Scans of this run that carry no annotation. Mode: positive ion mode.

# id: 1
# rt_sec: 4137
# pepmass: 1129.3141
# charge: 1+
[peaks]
359.029:59.7
356.071:37.3
355.070:89.6
341.018:62.0
299.062:58.2
285.010:37.5
281.051:64.0
225.043:61.4
221.085:100.0
149.045:73.5
$$$$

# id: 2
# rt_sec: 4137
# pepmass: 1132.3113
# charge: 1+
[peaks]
566.624:89.0
357.068:64.7
356.071:43.9
355.071:64.2
341.018:46.9
299.062:52.1
281.051:63.1
225.043:53.4
221.085:100.0
149.045:89.2
$$$$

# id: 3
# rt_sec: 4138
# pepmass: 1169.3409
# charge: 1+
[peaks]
1161.293:21.0
1153.073:67.2
1152.101:100.0
1110.240:53.3
1066.144:21.1
1038.153:20.7
587.575:23.8
562.557:30.2
561.496:51.2
560.626:46.4
$$$$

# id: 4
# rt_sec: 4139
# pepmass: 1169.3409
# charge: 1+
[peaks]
1152.285:40.8
1151.367:100.0
1111.119:18.6
1109.917:24.5
1109.168:21.4
1107.398:15.5
586.625:18.3
561.569:27.7
560.515:85.7
532.545:25.8
$$$$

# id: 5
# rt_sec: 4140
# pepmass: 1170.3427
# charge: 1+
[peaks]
1163.516:22.7
1155.304:40.8
1154.271:100.0
1142.836:28.8
1131.133:20.1
1114.758:62.9
1112.226:60.7
920.799:23.5
919.735:23.3
620.998:21.5
$$$$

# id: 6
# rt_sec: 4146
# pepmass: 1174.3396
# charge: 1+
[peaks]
1157.140:54.1
1156.147:100.0
1114.345:24.4
622.768:92.6
608.818:55.6
594.744:35.9
580.848:32.5
566.835:50.7
552.737:36.4
547.500:20.2
$$$$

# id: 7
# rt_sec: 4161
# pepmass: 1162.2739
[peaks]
583.672:2.1
582.580:58.0
581.838:86.4
581.156:100.0
563.895:1.7
$$$$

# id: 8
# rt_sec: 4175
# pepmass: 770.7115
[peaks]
711.731:4.6
553.590:23.7
552.611:15.8
551.663:4.3
525.537:100.0
524.568:89.4
523.580:28.0
497.532:68.9
496.537:71.8
495.543:23.2
$$$$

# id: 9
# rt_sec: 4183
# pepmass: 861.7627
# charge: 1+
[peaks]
760.606:1.0
546.408:1.1
313.254:3.4
187.083:1.2
186.078:13.5
185.077:28.8
184.074:100.0
125.000:2.9
104.107:1.6
95.085:1.2
$$$$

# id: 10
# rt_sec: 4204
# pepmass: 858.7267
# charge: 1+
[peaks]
841.899:26.0
840.999:9.5
839.978:5.2
601.651:5.1
599.626:9.4
585.628:8.6
571.631:4.9
537.596:74.8
287.264:8.6
184.024:100.0
$$$$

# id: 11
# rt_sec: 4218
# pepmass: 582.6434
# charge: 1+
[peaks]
582.648:100.0
564.638:17.5
563.634:52.4
353.399:26.0
325.367:47.4
324.364:31.1
297.336:43.6
296.332:35.8
269.304:20.8
268.301:20.8
$$$$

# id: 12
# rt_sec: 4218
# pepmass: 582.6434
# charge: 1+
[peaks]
564.771:7.2
563.796:100.0
$$$$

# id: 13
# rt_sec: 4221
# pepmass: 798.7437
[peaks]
553.511:61.4
552.508:48.5
551.504:12.1
525.480:100.0
524.477:94.2
523.473:29.3
496.446:4.7
240.241:4.9
239.237:6.5
95.085:5.8
$$$$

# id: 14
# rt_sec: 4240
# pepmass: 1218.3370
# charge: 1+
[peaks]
611.682:13.9
610.678:69.5
609.675:100.0
608.672:42.1
592.669:1.4
591.664:2.1
353.398:1.9
352.395:2.3
297.335:1.8
296.332:2.4
$$$$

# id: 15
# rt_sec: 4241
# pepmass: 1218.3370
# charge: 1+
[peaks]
610.690:46.9
609.826:100.0
609.022:57.0
591.884:1.4
$$$$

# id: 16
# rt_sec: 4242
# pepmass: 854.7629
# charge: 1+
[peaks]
838.796:33.9
600.588:38.2
599.564:51.9
598.567:100.0
597.558:36.7
573.540:29.9
572.540:45.2
571.527:23.6
510.553:51.7
509.551:44.6
$$$$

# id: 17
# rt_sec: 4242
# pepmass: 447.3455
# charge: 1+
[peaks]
431.179:1.9
429.326:8.0
307.139:47.1
289.073:100.0
166.919:2.9
148.911:16.9
141.025:90.5
99.024:25.7
85.033:31.1
83.083:2.6
$$$$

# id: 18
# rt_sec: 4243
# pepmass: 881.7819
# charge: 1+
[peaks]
822.773:15.2
626.618:31.0
625.620:38.2
624.631:62.9
623.627:26.4
601.598:18.5
600.611:48.9
599.600:53.8
598.594:100.0
597.604:45.4
$$$$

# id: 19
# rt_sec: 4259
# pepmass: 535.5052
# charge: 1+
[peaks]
517.525:71.1
475.369:20.4
307.276:100.0
289.331:47.7
281.220:51.3
263.289:20.9
237.131:28.1
137.022:22.3
135.012:32.8
121.032:23.6
$$$$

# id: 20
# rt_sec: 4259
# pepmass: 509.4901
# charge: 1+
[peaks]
491.340:100.0
451.060:92.8
281.217:92.6
269.286:58.1
225.207:54.1
211.126:36.4
155.123:35.5
141.157:30.4
127.041:31.0
113.062:25.7
$$$$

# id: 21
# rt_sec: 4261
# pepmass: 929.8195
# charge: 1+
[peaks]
912.966:100.0
912.029:33.5
673.674:46.1
655.696:20.6
645.620:62.7
630.698:17.6
629.690:22.3
601.637:44.1
579.686:34.3
578.659:20.5
$$$$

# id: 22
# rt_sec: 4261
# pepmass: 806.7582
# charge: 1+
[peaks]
539.600:6.2
535.473:14.3
268.272:34.9
267.269:68.7
239.237:5.3
217.123:5.3
185.077:7.6
184.074:100.0
142.122:7.8
123.117:6.5
$$$$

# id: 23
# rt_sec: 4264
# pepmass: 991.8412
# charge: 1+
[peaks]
974.945:100.0
974.030:33.3
933.986:20.9
931.935:20.7
906.992:19.8
857.052:10.2
692.739:18.1
644.728:14.3
618.670:17.2
617.641:9.8
$$$$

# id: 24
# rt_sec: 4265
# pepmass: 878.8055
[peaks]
861.890:16.3
860.854:7.4
605.650:31.1
604.694:39.2
603.753:14.1
579.594:70.5
578.676:100.0
577.724:37.5
551.657:1.6
550.660:2.6
$$$$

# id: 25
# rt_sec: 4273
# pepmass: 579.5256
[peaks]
504.600:19.2
322.338:17.9
314.321:18.4
267.258:16.8
266.268:97.6
265.298:100.0
248.276:23.7
247.268:25.4
240.256:41.7
239.265:59.0
$$$$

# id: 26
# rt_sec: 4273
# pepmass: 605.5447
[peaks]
530.636:21.7
340.362:15.7
339.360:12.3
322.344:18.2
321.339:16.8
267.262:12.3
266.271:78.2
265.287:100.0
248.279:16.7
247.284:24.2
$$$$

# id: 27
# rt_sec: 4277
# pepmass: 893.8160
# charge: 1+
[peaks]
875.970:100.0
875.312:54.6
637.747:38.1
611.737:49.0
594.610:65.1
593.653:57.7
564.766:50.4
563.647:34.4
555.575:40.8
551.640:34.8
$$$$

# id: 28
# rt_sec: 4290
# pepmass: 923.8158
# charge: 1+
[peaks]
906.883:100.0
905.921:70.6
865.860:64.7
641.633:34.5
640.661:96.7
639.655:57.9
626.703:52.7
593.666:37.4
578.626:52.0
577.642:35.6
$$$$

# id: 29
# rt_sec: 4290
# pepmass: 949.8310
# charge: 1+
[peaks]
932.835:81.6
931.904:100.0
931.013:37.3
891.257:20.3
667.494:25.6
665.597:41.9
619.582:51.5
604.557:47.4
603.678:26.4
313.301:20.7
$$$$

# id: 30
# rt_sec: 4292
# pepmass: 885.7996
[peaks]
868.858:45.5
867.901:67.0
629.626:64.6
603.595:43.4
601.591:100.0
579.597:24.8
538.566:14.8
537.571:9.4
527.531:14.8
289.206:10.1
$$$$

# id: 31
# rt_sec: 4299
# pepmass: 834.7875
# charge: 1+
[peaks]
563.508:2.2
549.492:1.7
537.481:1.2
535.475:1.7
268.272:1.7
267.271:1.4
186.078:6.2
185.077:18.2
184.073:100.0
125.000:2.6
$$$$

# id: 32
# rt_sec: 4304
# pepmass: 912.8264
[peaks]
895.981:100.0
895.068:19.0
627.692:11.9
613.678:16.6
612.705:12.1
579.642:14.2
565.670:27.3
564.677:34.7
563.684:12.0
315.314:10.6
$$$$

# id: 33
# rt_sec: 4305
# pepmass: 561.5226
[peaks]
543.688:59.8
307.320:100.0
289.318:52.2
177.142:15.5
163.083:16.1
151.092:14.3
149.092:16.3
137.145:16.1
135.027:24.4
121.015:15.0
$$$$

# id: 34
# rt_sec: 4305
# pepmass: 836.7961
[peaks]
836.799:29.0
615.337:8.1
591.537:15.2
577.520:36.8
565.518:17.8
563.506:100.0
551.503:37.9
549.491:14.5
537.487:47.9
184.074:71.1
$$$$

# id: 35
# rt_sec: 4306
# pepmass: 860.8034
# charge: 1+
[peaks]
323.330:7.1
267.269:11.1
186.078:8.3
185.077:19.0
184.074:100.0
125.000:5.9
123.117:1.4
109.101:1.6
104.107:1.6
95.085:1.7
$$$$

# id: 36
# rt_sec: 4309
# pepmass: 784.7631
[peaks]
766.806:2.5
563.102:2.6
505.716:1.9
321.350:2.0
249.983:1.8
214.764:1.9
185.076:2.6
184.074:100.0
181.171:1.8
123.117:2.0
$$$$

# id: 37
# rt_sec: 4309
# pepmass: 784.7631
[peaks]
767.784:58.5
766.955:100.0
765.997:22.7
726.814:31.1
725.737:29.8
724.791:17.8
539.625:42.3
538.613:20.8
510.617:24.3
183.997:59.1
$$$$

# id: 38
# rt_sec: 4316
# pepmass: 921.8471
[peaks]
904.878:7.7
903.991:25.3
865.798:100.0
863.669:9.5
809.781:12.9
665.772:14.2
639.751:12.2
637.676:26.9
578.588:7.6
577.607:16.9
$$$$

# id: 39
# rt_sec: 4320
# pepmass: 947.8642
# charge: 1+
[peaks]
931.076:25.5
929.985:70.4
929.064:31.1
892.001:41.9
887.963:25.8
665.668:20.8
663.724:43.6
627.490:27.0
605.734:100.0
603.600:45.4
$$$$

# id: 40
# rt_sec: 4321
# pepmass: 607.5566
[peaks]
590.835:47.7
532.675:24.0
342.382:21.0
294.351:20.7
268.297:30.6
267.288:53.9
266.302:92.4
265.312:100.0
248.298:24.6
247.299:25.5
$$$$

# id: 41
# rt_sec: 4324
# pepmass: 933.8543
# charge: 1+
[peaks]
916.946:70.8
649.645:25.0
634.687:90.6
633.697:100.0
632.669:80.5
631.679:45.4
607.657:20.9
606.645:52.7
605.636:65.1
604.601:40.6
$$$$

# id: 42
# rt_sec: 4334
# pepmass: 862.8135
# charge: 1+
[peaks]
845.838:50.0
844.942:8.6
605.591:17.8
604.583:13.2
603.582:7.5
591.663:5.9
589.604:100.0
578.728:7.3
577.586:29.4
563.549:84.2
$$$$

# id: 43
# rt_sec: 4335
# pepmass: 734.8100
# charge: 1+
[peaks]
717.825:100.0
717.037:34.5
716.105:5.7
370.356:16.3
356.385:9.0
197.149:3.1
183.995:27.1
183.076:3.0
181.074:3.1
169.050:3.8
$$$$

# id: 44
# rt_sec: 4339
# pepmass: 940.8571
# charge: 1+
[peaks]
923.910:100.0
923.117:22.7
656.642:13.7
655.641:17.6
641.648:13.2
640.688:9.6
607.637:9.9
593.641:31.4
592.673:37.0
591.641:15.0
$$$$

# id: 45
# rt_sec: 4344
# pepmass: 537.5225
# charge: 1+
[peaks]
297.249:53.0
281.264:100.0
263.302:33.6
239.236:18.0
225.228:45.8
169.140:18.6
155.079:29.1
141.041:30.1
127.069:16.5
113.139:21.3
$$$$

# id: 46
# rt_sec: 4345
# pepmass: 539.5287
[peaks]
301.349:100.0
300.322:80.0
298.271:7.3
297.253:6.2
283.303:6.9
282.270:14.8
264.307:5.8
225.155:8.2
155.172:5.6
141.153:5.2
$$$$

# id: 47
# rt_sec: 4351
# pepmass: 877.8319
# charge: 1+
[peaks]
860.932:17.2
859.956:2.8
606.680:7.2
605.751:2.9
604.669:45.6
603.710:18.7
580.767:3.0
578.655:100.0
577.673:45.8
576.716:8.3
$$$$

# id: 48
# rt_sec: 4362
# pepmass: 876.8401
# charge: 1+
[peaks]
859.881:17.8
605.643:5.8
603.614:51.3
591.616:4.5
589.627:2.5
579.615:2.7
577.579:100.0
575.572:6.0
563.587:5.8
549.555:3.1
$$$$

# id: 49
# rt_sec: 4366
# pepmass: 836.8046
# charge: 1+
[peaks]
577.522:16.6
563.504:47.8
551.497:13.5
549.489:9.0
537.485:23.0
381.377:7.3
326.384:7.5
184.073:100.0
140.940:7.7
95.086:8.6
$$$$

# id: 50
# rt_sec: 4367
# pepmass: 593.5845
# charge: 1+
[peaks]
575.559:100.0
533.477:33.8
325.378:35.6
309.342:91.1
291.348:43.1
281.334:42.3
267.244:41.8
253.232:34.5
197.157:32.3
183.146:30.1
$$$$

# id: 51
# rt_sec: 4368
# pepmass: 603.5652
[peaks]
585.631:43.2
529.606:25.6
339.273:22.4
321.293:36.2
307.345:8.3
265.200:100.0
247.178:21.8
163.086:9.1
149.024:10.1
134.967:15.4
$$$$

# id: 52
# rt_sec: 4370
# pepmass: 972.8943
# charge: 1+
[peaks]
972.888:56.2
955.882:36.9
687.691:21.7
673.670:100.0
671.687:10.6
659.688:21.6
645.663:16.9
617.624:18.8
603.612:33.9
589.594:25.1
$$$$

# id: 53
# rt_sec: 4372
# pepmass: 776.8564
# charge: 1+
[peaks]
759.938:100.0
759.013:30.1
757.983:6.8
392.366:7.1
385.382:4.7
370.445:12.2
197.194:4.3
184.053:4.3
183.111:3.7
169.095:4.1
$$$$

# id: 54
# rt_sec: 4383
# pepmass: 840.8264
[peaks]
823.884:27.9
822.880:100.0
782.920:19.2
780.974:16.4
763.802:18.0
567.712:82.2
566.615:48.6
565.652:22.7
563.606:14.3
539.683:17.1
$$$$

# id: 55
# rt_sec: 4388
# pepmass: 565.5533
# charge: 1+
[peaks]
309.281:100.0
297.304:68.3
291.363:38.4
281.288:44.7
263.256:25.1
183.091:53.1
169.150:30.6
155.189:30.6
141.134:24.4
127.041:25.6
$$$$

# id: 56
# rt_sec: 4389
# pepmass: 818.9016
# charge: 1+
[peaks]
818.908:100.0
801.903:2.5
800.899:4.7
591.664:1.2
590.661:2.7
563.634:3.1
562.630:8.3
535.602:1.1
534.599:3.0
506.567:3.0
$$$$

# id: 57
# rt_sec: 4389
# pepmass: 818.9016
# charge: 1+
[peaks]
802.073:7.3
801.047:100.0
590.834:16.4
562.806:47.6
534.765:16.5
506.765:15.1
$$$$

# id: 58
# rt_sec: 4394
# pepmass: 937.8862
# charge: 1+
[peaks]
664.706:75.2
663.780:76.6
638.687:68.3
637.672:100.0
636.674:96.4
635.659:80.6
608.634:43.1
607.657:87.0
579.600:65.1
578.600:45.3
$$$$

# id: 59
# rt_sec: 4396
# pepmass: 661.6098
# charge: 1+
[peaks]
643.730:30.0
587.678:33.1
425.471:22.6
405.420:37.9
397.430:23.1
349.383:100.0
323.348:22.4
321.349:47.5
265.244:80.7
247.231:21.4
$$$$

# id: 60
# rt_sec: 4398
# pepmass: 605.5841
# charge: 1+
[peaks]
587.635:50.3
531.619:18.4
341.302:18.3
293.336:34.1
267.290:35.2
266.324:21.9
265.234:100.0
247.215:27.5
149.067:19.4
135.062:18.1
$$$$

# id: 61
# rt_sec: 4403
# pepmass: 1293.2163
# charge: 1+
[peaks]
1277.369:25.5
1276.462:100.0
1275.803:20.6
1258.433:26.8
1236.619:27.5
1234.407:33.6
1042.971:24.8
1042.074:20.4
1040.080:22.4
666.680:29.6
$$$$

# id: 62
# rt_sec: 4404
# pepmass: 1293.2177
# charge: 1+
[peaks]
1276.389:21.1
1275.407:100.0
1274.576:28.6
1257.329:19.1
1233.303:38.0
1081.841:11.4
1041.837:31.1
1039.882:12.1
708.737:14.1
666.699:13.4
$$$$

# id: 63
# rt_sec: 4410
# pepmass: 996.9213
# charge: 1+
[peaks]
980.040:100.0
979.117:61.7
937.054:9.9
740.828:10.0
664.859:11.4
649.772:25.9
648.794:31.0
647.781:11.4
628.738:12.1
627.709:9.0
$$$$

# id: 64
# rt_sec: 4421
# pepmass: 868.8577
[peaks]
851.756:58.9
850.913:100.0
850.146:15.0
811.026:20.3
808.980:28.6
616.793:79.9
615.693:22.9
595.798:37.5
560.628:30.7
559.731:15.6
$$$$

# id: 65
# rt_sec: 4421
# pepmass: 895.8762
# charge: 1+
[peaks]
612.281:41.1
437.351:37.9
184.074:47.2
174.795:41.4
135.118:47.6
125.133:39.1
123.117:87.5
109.101:100.0
97.101:51.7
95.086:36.9
$$$$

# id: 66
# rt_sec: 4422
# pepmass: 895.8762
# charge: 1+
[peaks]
878.846:40.7
877.887:100.0
622.716:33.4
621.738:32.5
620.768:11.7
596.681:11.5
595.717:11.9
594.749:18.4
593.625:11.6
565.639:14.5
$$$$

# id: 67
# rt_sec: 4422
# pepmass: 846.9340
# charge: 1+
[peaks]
846.940:100.0
829.934:10.7
828.931:17.9
594.657:4.6
591.666:22.3
590.663:49.1
535.603:11.5
534.600:28.1
352.396:4.9
296.333:9.5
$$$$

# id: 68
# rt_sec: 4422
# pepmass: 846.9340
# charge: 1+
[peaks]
829.660:100.0
828.908:21.6
595.128:3.1
591.186:67.3
590.348:3.9
577.277:2.9
563.583:2.5
562.888:2.7
535.288:31.2
534.441:3.2
$$$$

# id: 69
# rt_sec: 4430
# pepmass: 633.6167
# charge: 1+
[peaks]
615.540:35.9
391.356:20.2
377.376:100.0
363.448:13.7
359.345:53.9
321.230:11.3
261.185:8.9
247.205:9.5
233.138:10.6
165.158:8.9
$$$$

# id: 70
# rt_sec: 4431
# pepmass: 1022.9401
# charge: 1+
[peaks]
1005.048:95.9
786.225:72.6
617.238:76.9
616.890:73.3
610.118:77.0
599.391:76.1
565.704:77.2
408.665:72.9
313.252:78.1
179.064:100.0
$$$$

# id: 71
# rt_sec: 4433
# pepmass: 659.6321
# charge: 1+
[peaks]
642.684:14.2
641.642:55.9
599.499:12.0
405.480:13.4
391.442:63.1
377.422:100.0
373.425:35.5
359.419:52.3
321.393:14.2
233.184:12.2
$$$$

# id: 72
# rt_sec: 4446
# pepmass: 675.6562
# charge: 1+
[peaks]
657.666:18.4
419.468:8.8
393.458:31.6
392.448:100.0
391.463:89.9
374.437:58.3
373.413:54.1
323.401:10.5
275.324:8.4
247.204:8.8
$$$$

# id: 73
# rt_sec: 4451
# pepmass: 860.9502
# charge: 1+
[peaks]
860.956:76.5
842.947:12.0
604.679:7.7
576.647:5.8
548.613:11.8
186.078:6.0
185.077:19.6
184.074:100.0
125.000:7.7
97.101:8.0
$$$$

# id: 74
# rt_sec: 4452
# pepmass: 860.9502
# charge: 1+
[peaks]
843.786:100.0
842.384:8.1
800.808:2.2
604.644:2.7
603.689:2.3
589.758:1.9
576.735:2.9
563.695:2.2
370.363:7.3
183.845:7.6
$$$$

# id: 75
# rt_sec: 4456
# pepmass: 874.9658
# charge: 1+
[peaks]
874.971:100.0
857.965:2.9
856.960:4.7
646.725:1.1
619.697:1.9
618.693:4.6
591.665:1.6
590.661:3.9
563.634:2.5
562.630:6.5
$$$$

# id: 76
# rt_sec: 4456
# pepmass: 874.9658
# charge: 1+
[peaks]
858.154:23.3
857.172:100.0
646.942:6.2
618.919:21.2
590.900:19.2
562.865:29.9
$$$$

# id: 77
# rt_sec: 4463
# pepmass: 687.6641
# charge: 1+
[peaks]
670.661:18.8
669.751:47.2
629.764:10.5
627.646:12.0
405.470:100.0
391.444:33.6
387.442:47.8
378.409:10.3
349.358:15.9
323.353:8.0
$$$$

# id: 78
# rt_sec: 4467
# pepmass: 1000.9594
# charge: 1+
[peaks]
958.121:55.7
856.849:48.8
715.682:52.5
549.745:55.4
435.048:66.7
388.037:71.8
184.887:57.3
184.073:100.0
163.189:50.1
147.894:60.9
$$$$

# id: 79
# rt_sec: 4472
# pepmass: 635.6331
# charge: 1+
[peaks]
618.818:100.0
617.696:51.7
616.995:6.0
577.471:7.5
575.585:13.1
573.567:6.5
547.686:5.3
352.427:11.5
324.376:7.2
239.086:6.3
$$$$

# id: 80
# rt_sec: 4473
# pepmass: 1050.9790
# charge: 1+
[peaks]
1034.087:100.0
1033.085:35.3
768.850:25.3
765.828:11.6
712.790:15.2
710.688:16.1
703.906:52.1
684.654:24.7
683.825:13.7
656.710:14.0
$$$$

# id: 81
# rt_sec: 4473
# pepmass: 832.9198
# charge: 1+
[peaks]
832.922:50.0
814.911:10.8
356.389:23.7
352.394:7.8
328.358:21.7
300.327:55.3
296.332:16.1
282.316:7.2
272.295:19.5
184.074:100.0
$$$$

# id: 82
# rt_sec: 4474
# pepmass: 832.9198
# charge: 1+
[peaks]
816.078:21.9
815.082:100.0
576.785:4.8
356.428:39.5
328.401:28.7
301.335:5.2
300.347:65.3
282.331:5.9
272.296:19.9
184.031:34.0
$$$$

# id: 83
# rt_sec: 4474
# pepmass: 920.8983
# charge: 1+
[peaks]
892.066:27.6
661.599:25.0
649.598:34.7
647.604:31.7
646.685:27.6
621.587:25.2
619.561:40.9
341.218:27.0
184.074:100.0
95.086:38.5
$$$$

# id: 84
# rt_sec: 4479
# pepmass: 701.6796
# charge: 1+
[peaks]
684.609:9.8
683.716:33.9
419.514:100.0
401.492:56.4
391.450:93.5
373.447:53.1
293.341:10.6
289.319:11.0
247.300:9.2
233.235:9.0
$$$$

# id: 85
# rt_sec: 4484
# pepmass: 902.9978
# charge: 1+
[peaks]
886.021:100.0
885.042:90.1
647.874:6.5
646.803:18.2
605.680:4.8
603.631:92.8
601.709:6.3
591.773:7.9
590.765:35.9
$$$$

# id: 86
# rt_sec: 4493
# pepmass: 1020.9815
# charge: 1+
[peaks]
721.842:65.7
720.854:55.0
719.821:100.0
718.842:65.4
691.821:21.5
635.756:22.4
634.822:29.1
607.719:60.4
606.709:77.6
605.680:25.9
$$$$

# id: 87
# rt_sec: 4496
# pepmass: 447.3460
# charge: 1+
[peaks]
431.178:1.3
429.409:6.5
307.179:46.7
289.107:100.0
167.023:3.0
148.962:14.8
141.043:88.6
99.042:26.6
85.025:29.8
83.118:2.4
$$$$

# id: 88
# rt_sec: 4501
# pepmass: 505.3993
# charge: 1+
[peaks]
496.961:18.8
488.421:23.3
487.473:100.0
469.476:8.6
463.527:6.3
459.532:6.6
447.351:14.3
446.336:9.4
445.365:14.6
429.347:5.3
$$$$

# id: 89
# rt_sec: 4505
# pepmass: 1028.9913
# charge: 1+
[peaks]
700.046:35.1
459.172:30.6
390.036:42.4
285.776:28.5
215.037:39.1
205.173:29.8
184.073:100.0
180.865:33.5
129.170:28.2
124.045:30.3
$$$$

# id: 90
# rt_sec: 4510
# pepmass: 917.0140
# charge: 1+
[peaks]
900.161:100.0
899.052:54.7
881.995:11.4
859.179:22.9
857.824:9.7
856.875:12.4
632.800:7.3
617.689:17.7
603.671:14.0
591.611:5.6
$$$$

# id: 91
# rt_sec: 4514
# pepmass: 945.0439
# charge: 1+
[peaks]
928.026:100.0
927.049:46.4
926.094:8.2
909.247:6.2
886.951:9.1
884.944:8.5
782.744:10.6
671.751:4.9
645.722:11.9
370.359:4.1
$$$$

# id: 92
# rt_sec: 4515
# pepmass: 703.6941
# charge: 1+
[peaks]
686.746:22.0
685.631:65.6
643.515:14.7
401.386:16.0
391.395:42.5
373.457:19.0
365.265:43.2
364.368:47.8
335.278:16.3
183.943:100.0
$$$$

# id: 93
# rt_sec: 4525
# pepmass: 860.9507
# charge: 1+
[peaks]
860.953:100.0
842.943:4.3
356.389:14.6
352.394:3.2
338.378:1.8
328.358:2.1
300.327:23.3
296.332:5.6
282.316:2.4
184.074:6.6
$$$$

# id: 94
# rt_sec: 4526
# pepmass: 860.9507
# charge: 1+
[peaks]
843.940:30.7
843.005:100.0
356.396:60.0
352.411:8.9
338.416:7.3
328.340:6.6
301.251:4.9
300.296:73.9
296.352:10.5
282.349:5.2
$$$$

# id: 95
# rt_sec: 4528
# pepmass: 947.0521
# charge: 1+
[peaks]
700.194:46.7
669.984:54.7
647.631:47.6
591.628:100.0
590.622:86.8
585.510:47.8
305.776:61.7
184.072:62.6
125.133:71.5
97.101:74.5
$$$$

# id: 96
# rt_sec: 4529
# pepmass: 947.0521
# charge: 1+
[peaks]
929.949:100.0
928.883:29.2
928.267:7.1
888.816:10.6
886.877:11.0
675.799:7.1
673.764:20.6
647.696:18.5
591.712:11.7
590.916:5.9
$$$$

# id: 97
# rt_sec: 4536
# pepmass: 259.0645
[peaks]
242.275:18.6
241.249:100.0
240.191:16.5
230.236:10.3
217.165:32.1
215.192:13.5
199.188:29.2
184.908:15.8
157.009:18.2
150.009:17.1
$$$$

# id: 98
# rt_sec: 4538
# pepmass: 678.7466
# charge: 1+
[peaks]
662.613:10.8
661.547:16.7
623.455:6.8
621.557:2.3
620.788:1.3
619.524:2.7
567.493:3.2
551.487:1.4
357.400:99.1
356.397:100.0
$$$$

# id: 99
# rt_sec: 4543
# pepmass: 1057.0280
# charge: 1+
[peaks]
634.771:28.9
488.274:31.2
460.257:28.0
449.061:27.5
383.310:28.0
356.371:34.5
290.971:30.9
184.073:100.0
177.890:33.2
171.790:27.5
$$$$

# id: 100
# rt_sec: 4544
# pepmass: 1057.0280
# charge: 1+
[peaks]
1040.114:100.0
1039.078:36.8
1027.111:7.0
1022.221:10.6
1021.198:8.1
999.040:7.3
997.418:13.4
757.867:36.1
701.827:9.3
673.848:16.0
$$$$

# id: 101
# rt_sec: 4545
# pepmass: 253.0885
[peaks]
236.211:17.2
235.187:95.3
211.035:100.0
196.250:29.2
195.110:43.5
193.125:60.6
169.039:13.2
151.048:9.9
138.145:11.2
123.109:9.2
$$$$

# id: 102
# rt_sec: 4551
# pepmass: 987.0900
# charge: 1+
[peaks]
987.091:100.0
970.006:70.3
968.956:26.3
952.014:9.0
928.855:9.0
927.821:7.6
926.923:17.6
730.818:7.5
687.826:35.9
603.615:19.3
$$$$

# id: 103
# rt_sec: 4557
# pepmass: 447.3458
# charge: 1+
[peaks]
429.383:6.9
307.149:49.3
289.105:100.0
287.876:2.6
166.954:2.0
148.921:16.0
141.033:94.8
99.059:26.1
85.044:33.8
83.092:2.3
$$$$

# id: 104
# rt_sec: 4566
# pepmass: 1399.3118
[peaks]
1382.276:100.0
1380.672:9.9
1226.052:6.7
1218.204:4.3
1176.249:6.2
1104.108:5.1
818.058:10.0
619.732:6.5
545.596:5.7
483.560:8.4
$$$$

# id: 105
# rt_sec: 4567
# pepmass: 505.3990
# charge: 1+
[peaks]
496.999:14.6
488.461:25.3
487.471:100.0
486.486:7.8
469.348:12.7
461.301:5.8
447.282:18.6
445.422:25.1
443.497:7.7
417.325:6.2
$$$$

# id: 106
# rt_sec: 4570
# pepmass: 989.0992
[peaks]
972.132:64.0
971.053:35.3
715.863:25.8
689.859:100.0
688.753:16.0
687.798:48.9
661.673:18.0
605.680:55.1
603.702:51.0
577.756:18.7
$$$$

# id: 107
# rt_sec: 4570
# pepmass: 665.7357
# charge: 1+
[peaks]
665.737:100.0
647.728:5.6
646.724:11.5
577.648:9.9
576.645:6.3
353.398:5.9
352.394:24.9
339.382:7.8
338.379:14.3
282.316:13.8
$$$$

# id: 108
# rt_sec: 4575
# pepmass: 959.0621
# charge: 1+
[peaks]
942.031:100.0
941.014:71.9
924.042:9.2
901.007:17.4
898.394:10.6
659.641:31.8
647.929:14.9
646.786:32.4
603.487:12.4
576.609:8.9
$$$$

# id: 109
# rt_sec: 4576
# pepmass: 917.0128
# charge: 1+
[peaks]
661.726:82.3
633.704:59.5
617.547:88.9
479.522:68.5
436.323:61.6
356.391:70.9
273.700:58.3
184.073:93.8
146.982:100.0
134.943:58.6
$$$$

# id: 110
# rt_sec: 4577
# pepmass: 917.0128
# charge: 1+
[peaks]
917.014:100.0
900.053:46.9
899.116:39.2
859.167:49.6
857.767:13.8
856.784:16.6
832.740:9.1
782.702:9.0
617.728:8.3
603.617:9.9
$$$$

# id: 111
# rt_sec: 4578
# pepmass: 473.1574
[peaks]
456.325:3.9
455.447:25.9
454.530:14.2
445.479:2.5
430.342:3.1
417.303:62.2
415.218:13.1
413.303:7.7
237.066:100.0
194.994:11.3
$$$$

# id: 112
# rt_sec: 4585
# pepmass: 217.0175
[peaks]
199.041:36.8
198.190:7.0
175.061:5.8
173.176:24.7
158.021:6.0
157.053:100.0
155.067:22.1
147.109:5.9
115.100:19.3
114.123:8.3
$$$$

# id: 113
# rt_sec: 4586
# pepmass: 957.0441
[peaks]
940.076:100.0
939.049:91.2
922.112:23.6
899.091:33.4
897.010:26.6
896.175:24.1
871.825:20.9
673.719:18.9
657.777:22.2
576.636:20.6
$$$$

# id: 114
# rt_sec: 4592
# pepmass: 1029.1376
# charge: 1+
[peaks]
1012.023:100.0
1010.922:93.7
994.203:12.2
993.158:16.9
971.776:16.1
970.969:29.4
969.825:24.2
968.872:16.9
968.139:10.7
944.497:20.7
$$$$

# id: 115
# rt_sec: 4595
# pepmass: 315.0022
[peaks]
298.273:58.9
297.250:100.0
296.314:68.9
274.085:53.1
273.254:27.9
272.318:18.8
269.145:34.1
255.202:35.2
241.165:18.7
187.030:19.9
$$$$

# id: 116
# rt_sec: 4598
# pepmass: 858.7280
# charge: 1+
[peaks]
840.984:23.1
840.298:10.6
801.242:7.1
799.708:9.2
798.618:13.0
622.851:9.6
602.476:14.3
601.639:9.1
504.476:7.4
183.993:100.0
$$$$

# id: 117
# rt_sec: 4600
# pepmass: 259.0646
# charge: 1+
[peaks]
242.151:24.2
241.179:100.0
231.025:17.0
217.023:52.2
213.172:15.7
203.123:13.9
199.036:28.7
161.172:15.2
156.942:17.2
147.051:18.3
$$$$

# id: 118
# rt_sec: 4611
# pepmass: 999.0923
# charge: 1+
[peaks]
983.139:72.9
982.139:100.0
965.120:19.6
942.190:33.5
940.956:34.0
940.048:20.4
937.948:13.3
915.760:15.9
914.906:14.2
782.790:18.0
$$$$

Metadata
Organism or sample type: Homo sapiens
MS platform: LTQ Orbitrap Velos
This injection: treatment: MERS-CoV delta4b mutant infection; time: 0 hours; material: Calu-3 2B4 cells; method: lipidomics, positive mode
Project: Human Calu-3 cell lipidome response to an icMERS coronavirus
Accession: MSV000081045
